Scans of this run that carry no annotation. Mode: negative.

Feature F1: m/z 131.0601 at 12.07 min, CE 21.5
ProductMz, RelativeIntensity
85.064, 109
87.044, 263
99.924, 126
113.023, 41
113.925, 655
126.164, 40
131.060, 1000

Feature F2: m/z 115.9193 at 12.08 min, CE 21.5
ProductMz, RelativeIntensity
70.912, 19
99.924, 106
115.919, 1000

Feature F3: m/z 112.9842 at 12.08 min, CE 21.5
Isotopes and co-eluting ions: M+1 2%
ProductMz, RelativeIntensity
68.994, 1000
112.984, 101

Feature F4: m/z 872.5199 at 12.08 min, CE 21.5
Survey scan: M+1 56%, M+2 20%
ProductMz, RelativeIntensity
100.932, 174
115.919, 415
158.974, 1000

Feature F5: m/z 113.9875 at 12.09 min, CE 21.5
ProductMz, RelativeIntensity
59.069, 72
62.893, 58
66.048, 53
68.994, 984
69.998, 1000
97.930, 685
113.987, 170

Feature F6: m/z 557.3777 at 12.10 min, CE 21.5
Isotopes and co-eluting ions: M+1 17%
ProductMz, RelativeIntensity
60.002, 20
61.932, 56
147.055, 44
162.025, 53
163.032, 427
245.075, 143
489.490, 22
529.384, 93
539.368, 50
557.378, 1000

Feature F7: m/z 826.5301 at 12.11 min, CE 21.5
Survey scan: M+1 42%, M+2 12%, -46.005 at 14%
ProductMz, RelativeIntensity
68.994, 116
112.984, 1000

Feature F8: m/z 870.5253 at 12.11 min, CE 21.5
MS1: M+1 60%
ProductMz, RelativeIntensity
98.938, 175
113.925, 411
156.980, 1000
158.892, 24
158.975, 28
163.032, 24
165.978, 100

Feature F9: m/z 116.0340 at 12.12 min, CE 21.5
ProductMz, RelativeIntensity
99.924, 1000
100.924, 47

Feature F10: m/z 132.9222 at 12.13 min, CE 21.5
ProductMz, RelativeIntensity
100.932, 78
115.919, 1000
116.920, 41
132.922, 195

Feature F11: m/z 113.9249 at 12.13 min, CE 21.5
ProductMz, RelativeIntensity
57.078, 12
68.994, 229
69.998, 258
97.930, 146
113.925, 1000

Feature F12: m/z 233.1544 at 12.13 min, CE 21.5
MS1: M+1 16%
ProductMz, RelativeIntensity
79.011, 7
83.049, 12
97.064, 7
116.907, 8
159.065, 14
188.941, 12
225.232, 8
233.154, 1000

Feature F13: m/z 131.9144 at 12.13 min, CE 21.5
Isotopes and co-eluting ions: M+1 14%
ProductMz, RelativeIntensity
70.914, 50
99.924, 60
100.932, 68
115.919, 1000

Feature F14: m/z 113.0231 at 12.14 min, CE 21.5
ProductMz, RelativeIntensity
68.994, 1000

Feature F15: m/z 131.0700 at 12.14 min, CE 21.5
ProductMz, RelativeIntensity
85.064, 110
87.044, 375
99.924, 318
113.925, 1000
131.070, 246

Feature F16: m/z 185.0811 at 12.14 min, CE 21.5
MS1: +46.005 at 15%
ProductMz, RelativeIntensity
52.987, 74
71.032, 334
97.064, 98
125.096, 174
140.899, 469
141.055, 102
141.091, 1000
156.894, 988
185.081, 655

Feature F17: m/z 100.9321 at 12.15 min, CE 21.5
ProductMz, RelativeIntensity
99.924, 313
100.897, 6
100.925, 253
100.932, 1000
100.963, 6

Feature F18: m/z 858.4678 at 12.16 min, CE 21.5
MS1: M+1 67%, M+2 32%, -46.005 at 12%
ProductMz, RelativeIntensity
68.938, 692
99.854, 20
100.932, 305
115.919, 693
144.922, 1000
144.958, 75
163.033, 64
181.956, 24
313.326, 22
553.360, 25
689.453, 24
712.215, 27
840.411, 28

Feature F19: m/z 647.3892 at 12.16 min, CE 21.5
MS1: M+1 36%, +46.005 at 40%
ProductMz, RelativeIntensity
147.056, 20
163.033, 1000
409.159, 35
647.388, 189

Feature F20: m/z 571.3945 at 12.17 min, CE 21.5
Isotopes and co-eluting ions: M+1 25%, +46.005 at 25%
ProductMz, RelativeIntensity
76.983, 27
147.055, 36
159.185, 26
163.032, 253
290.002, 30
355.325, 25
355.374, 25
517.791, 32
543.402, 77
571.396, 1000

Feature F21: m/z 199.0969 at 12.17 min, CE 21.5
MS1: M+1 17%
ProductMz, RelativeIntensity
71.023, 95
96.924, 161
110.941, 413
127.111, 122
155.107, 748
156.893, 326
166.890, 285
199.097, 1000

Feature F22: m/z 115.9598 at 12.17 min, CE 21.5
ProductMz, RelativeIntensity
99.924, 1000
115.961, 60

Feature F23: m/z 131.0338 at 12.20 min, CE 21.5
ProductMz, RelativeIntensity
85.065, 145
87.044, 365
99.924, 308
113.925, 1000
131.034, 117

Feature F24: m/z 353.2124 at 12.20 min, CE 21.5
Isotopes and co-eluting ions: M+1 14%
ProductMz, RelativeIntensity
71.018, 128
109.043, 26
200.192, 29
308.168, 31
353.212, 1000

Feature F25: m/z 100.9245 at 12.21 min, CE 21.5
ProductMz, RelativeIntensity
99.924, 353
100.897, 6
100.925, 313
100.932, 1000
101.023, 5

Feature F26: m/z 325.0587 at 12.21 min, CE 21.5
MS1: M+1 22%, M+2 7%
ProductMz, RelativeIntensity
146.033, 13
162.025, 278
163.033, 148
168.951, 11
242.091, 10
325.059, 1000

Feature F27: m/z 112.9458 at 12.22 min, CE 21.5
ProductMz, RelativeIntensity
68.994, 1000

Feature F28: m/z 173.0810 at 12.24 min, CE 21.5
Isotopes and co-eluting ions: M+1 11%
ProductMz, RelativeIntensity
59.012, 41
83.049, 34
99.924, 173
100.932, 76
111.080, 553
115.919, 130
116.927, 156
129.091, 72
173.081, 1000

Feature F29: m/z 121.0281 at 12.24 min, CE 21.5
ProductMz, RelativeIntensity
69.003, 368
69.007, 233
94.028, 75
121.028, 1000

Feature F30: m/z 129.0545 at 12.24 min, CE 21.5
ProductMz, RelativeIntensity
81.060, 320
85.028, 945
99.924, 1000
129.055, 443

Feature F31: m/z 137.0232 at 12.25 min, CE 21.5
ProductMz, RelativeIntensity
93.033, 922
102.915, 112
137.023, 1000

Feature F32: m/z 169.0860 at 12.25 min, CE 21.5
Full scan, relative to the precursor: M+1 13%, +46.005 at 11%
ProductMz, RelativeIntensity
71.049, 51
97.065, 43
125.059, 74
125.096, 1000
169.086, 361

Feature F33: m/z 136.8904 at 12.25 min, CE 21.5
ProductMz, RelativeIntensity
93.033, 203
128.933, 21
136.891, 1000

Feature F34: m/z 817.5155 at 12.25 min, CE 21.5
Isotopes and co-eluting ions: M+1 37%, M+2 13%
ProductMz, RelativeIntensity
163.032, 13
333.219, 8
364.316, 7
439.972, 6
488.078, 7
506.204, 8
734.453, 7
752.496, 7
817.514, 1000

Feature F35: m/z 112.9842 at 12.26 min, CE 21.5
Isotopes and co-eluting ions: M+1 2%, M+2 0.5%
ProductMz, RelativeIntensity
68.994, 1000
112.984, 91

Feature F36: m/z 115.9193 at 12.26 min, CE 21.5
ProductMz, RelativeIntensity
69.990, 28
99.924, 101
115.919, 1000

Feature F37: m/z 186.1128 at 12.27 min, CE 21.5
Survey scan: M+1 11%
ProductMz, RelativeIntensity
70.968, 124
125.096, 944
139.888, 25
142.897, 128
158.892, 224
169.086, 21
186.113, 1000

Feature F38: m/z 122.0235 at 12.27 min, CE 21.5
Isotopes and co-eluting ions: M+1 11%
ProductMz, RelativeIntensity
71.068, 219
94.028, 391
122.024, 1000

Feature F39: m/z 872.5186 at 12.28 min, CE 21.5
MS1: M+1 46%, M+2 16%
ProductMz, RelativeIntensity
75.919, 46
98.010, 39
100.932, 229
112.985, 63
115.919, 389
140.082, 39
158.975, 1000
178.071, 41
448.898, 46
463.556, 50
826.546, 61

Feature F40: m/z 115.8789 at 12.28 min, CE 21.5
ProductMz, RelativeIntensity
99.924, 1000

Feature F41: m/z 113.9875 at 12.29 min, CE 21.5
ProductMz, RelativeIntensity
57.033, 41
59.049, 35
68.896, 23
68.994, 1000
69.998, 977
97.930, 273
110.027, 26
113.988, 168

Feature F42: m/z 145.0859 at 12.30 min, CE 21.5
ProductMz, RelativeIntensity
83.049, 31
99.924, 66
100.932, 670
101.059, 38
101.932, 85
115.919, 1000
116.919, 111
116.927, 48
145.086, 23

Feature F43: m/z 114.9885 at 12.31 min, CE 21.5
ProductMz, RelativeIntensity
68.994, 123
97.930, 111
99.924, 1000

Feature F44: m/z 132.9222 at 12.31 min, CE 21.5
ProductMz, RelativeIntensity
70.894, 27
100.932, 74
115.919, 1000
116.920, 44
132.922, 196

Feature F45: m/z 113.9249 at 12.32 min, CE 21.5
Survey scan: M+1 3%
ProductMz, RelativeIntensity
59.049, 19
68.994, 367
69.922, 10
69.998, 357
84.111, 10
97.930, 116
113.925, 1000

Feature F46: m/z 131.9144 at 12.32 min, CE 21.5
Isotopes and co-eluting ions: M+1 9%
ProductMz, RelativeIntensity
70.999, 30
99.924, 77
100.932, 48
115.919, 1000

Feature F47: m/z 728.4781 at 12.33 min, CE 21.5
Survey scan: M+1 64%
ProductMz, RelativeIntensity
59.012, 27
89.023, 39
100.932, 158
115.919, 369
149.045, 24
158.975, 1000
265.218, 22
266.944, 24
455.252, 22
532.472, 54
550.486, 48
682.526, 183

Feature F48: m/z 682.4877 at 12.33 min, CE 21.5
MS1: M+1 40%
ProductMz, RelativeIntensity
59.012, 23
68.994, 135
112.984, 1000
162.801, 21
174.909, 22
219.144, 36
284.008, 21
532.472, 32

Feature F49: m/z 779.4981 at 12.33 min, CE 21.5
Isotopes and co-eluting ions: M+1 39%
ProductMz, RelativeIntensity
158.974, 23
219.158, 37
269.248, 62
277.218, 19
509.275, 40
695.644, 18
764.900, 19
779.503, 1000

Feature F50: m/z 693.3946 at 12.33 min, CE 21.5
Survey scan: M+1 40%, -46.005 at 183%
ProductMz, RelativeIntensity
77.054, 131
78.958, 55
152.995, 148
163.033, 510
170.032, 62
227.201, 1000
255.233, 634
277.217, 108
279.233, 170
308.979, 77
391.224, 117
413.208, 129
415.225, 67
483.273, 83
499.518, 72
540.453, 61
606.775, 58
647.388, 336

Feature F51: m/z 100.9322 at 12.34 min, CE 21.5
ProductMz, RelativeIntensity
99.924, 304
100.925, 307
100.932, 1000
100.966, 6

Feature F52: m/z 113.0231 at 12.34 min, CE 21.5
ProductMz, RelativeIntensity
68.994, 1000

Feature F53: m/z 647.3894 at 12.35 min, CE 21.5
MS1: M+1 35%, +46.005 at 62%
ProductMz, RelativeIntensity
163.033, 1000
409.160, 32
619.394, 24
647.388, 213

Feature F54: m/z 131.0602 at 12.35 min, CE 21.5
ProductMz, RelativeIntensity
67.022, 39
85.064, 121
87.044, 321
99.925, 225
113.925, 907
131.060, 1000

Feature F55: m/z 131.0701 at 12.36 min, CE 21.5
ProductMz, RelativeIntensity
83.995, 45
85.064, 116
87.044, 409
99.924, 360
113.925, 1000
131.070, 248

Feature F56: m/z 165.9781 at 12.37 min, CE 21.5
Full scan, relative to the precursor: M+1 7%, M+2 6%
ProductMz, RelativeIntensity
57.974, 7
134.005, 12
165.978, 1000

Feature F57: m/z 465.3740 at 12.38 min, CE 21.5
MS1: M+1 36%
ProductMz, RelativeIntensity
163.032, 11
219.092, 14
300.366, 5
465.374, 1000

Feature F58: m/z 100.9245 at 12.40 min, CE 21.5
ProductMz, RelativeIntensity
99.924, 348
100.925, 344
100.932, 1000
100.962, 6
101.023, 5

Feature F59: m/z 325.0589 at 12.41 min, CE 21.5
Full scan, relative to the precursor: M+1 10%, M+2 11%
ProductMz, RelativeIntensity
50.920, 14
122.003, 15
162.025, 291
163.032, 145
247.142, 17
325.059, 1000

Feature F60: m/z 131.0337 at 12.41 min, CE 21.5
ProductMz, RelativeIntensity
85.064, 221
87.044, 414
98.937, 82
99.924, 328
113.023, 59
113.925, 1000
131.034, 214

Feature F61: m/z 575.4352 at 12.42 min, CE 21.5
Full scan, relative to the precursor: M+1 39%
ProductMz, RelativeIntensity
55.985, 12
62.904, 12
63.935, 21
63.939, 61
147.035, 13
241.217, 412
241.242, 13
333.211, 99
575.435, 1000

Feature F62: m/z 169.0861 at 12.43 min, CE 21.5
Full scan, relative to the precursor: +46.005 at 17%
ProductMz, RelativeIntensity
71.049, 50
88.072, 41
97.064, 76
123.080, 44
125.060, 42
125.096, 1000
160.917, 37
169.086, 386

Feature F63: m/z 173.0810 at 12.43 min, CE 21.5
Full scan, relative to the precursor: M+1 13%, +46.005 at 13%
ProductMz, RelativeIntensity
59.012, 65
67.985, 25
99.924, 124
100.932, 39
111.080, 530
115.919, 105
116.927, 132
125.927, 24
127.112, 29
129.091, 56
173.081, 1000

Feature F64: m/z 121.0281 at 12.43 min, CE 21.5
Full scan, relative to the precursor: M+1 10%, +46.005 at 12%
ProductMz, RelativeIntensity
55.744, 22
70.607, 45
70.611, 146
94.028, 76
121.028, 1000

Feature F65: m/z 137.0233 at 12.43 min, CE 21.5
ProductMz, RelativeIntensity
60.788, 99
70.638, 659
71.303, 88
76.841, 102
90.382, 112
93.033, 852
137.023, 1000

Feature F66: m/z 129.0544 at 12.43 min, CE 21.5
ProductMz, RelativeIntensity
65.990, 161
70.913, 1000
70.917, 453
85.028, 484
129.055, 228

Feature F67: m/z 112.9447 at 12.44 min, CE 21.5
ProductMz, RelativeIntensity
68.994, 1000

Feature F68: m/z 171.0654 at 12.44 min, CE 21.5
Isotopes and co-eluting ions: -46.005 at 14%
ProductMz, RelativeIntensity
111.080, 88
111.933, 75
122.162, 86
127.075, 1000
127.111, 138
171.065, 345

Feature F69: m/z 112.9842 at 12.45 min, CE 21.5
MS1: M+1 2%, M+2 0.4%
ProductMz, RelativeIntensity
68.994, 1000
112.984, 86

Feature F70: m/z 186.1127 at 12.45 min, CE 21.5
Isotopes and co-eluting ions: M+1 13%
ProductMz, RelativeIntensity
125.096, 664
142.094, 33
142.897, 59
158.892, 72
186.113, 1000

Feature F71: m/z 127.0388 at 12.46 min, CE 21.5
ProductMz, RelativeIntensity
59.632, 72
61.792, 60
69.314, 1000
69.318, 309
74.374, 59
77.796, 75
78.651, 68
81.703, 58
83.049, 145
97.265, 119
120.632, 70

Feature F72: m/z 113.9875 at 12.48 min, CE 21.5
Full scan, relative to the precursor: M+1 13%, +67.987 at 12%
ProductMz, RelativeIntensity
68.994, 1000
69.998, 847
97.930, 201
106.132, 54
113.988, 175

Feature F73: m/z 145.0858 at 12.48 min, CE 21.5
ProductMz, RelativeIntensity
83.049, 124
86.121, 21
99.080, 63
100.932, 424
101.059, 149
101.932, 48
115.919, 1000
116.919, 96
116.927, 42
145.086, 138

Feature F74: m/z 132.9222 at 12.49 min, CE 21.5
ProductMz, RelativeIntensity
100.932, 55
115.919, 1000
116.920, 43
132.922, 178

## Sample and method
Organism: Solanum lycopersicum
Mass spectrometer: Thermo Q Exactive Plus Orbitrap
Material: roots
Method: C30 reversed phase, negative mode
Strain: Moneymaker
Extract: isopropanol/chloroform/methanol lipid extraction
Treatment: control (no waterlogging)
Run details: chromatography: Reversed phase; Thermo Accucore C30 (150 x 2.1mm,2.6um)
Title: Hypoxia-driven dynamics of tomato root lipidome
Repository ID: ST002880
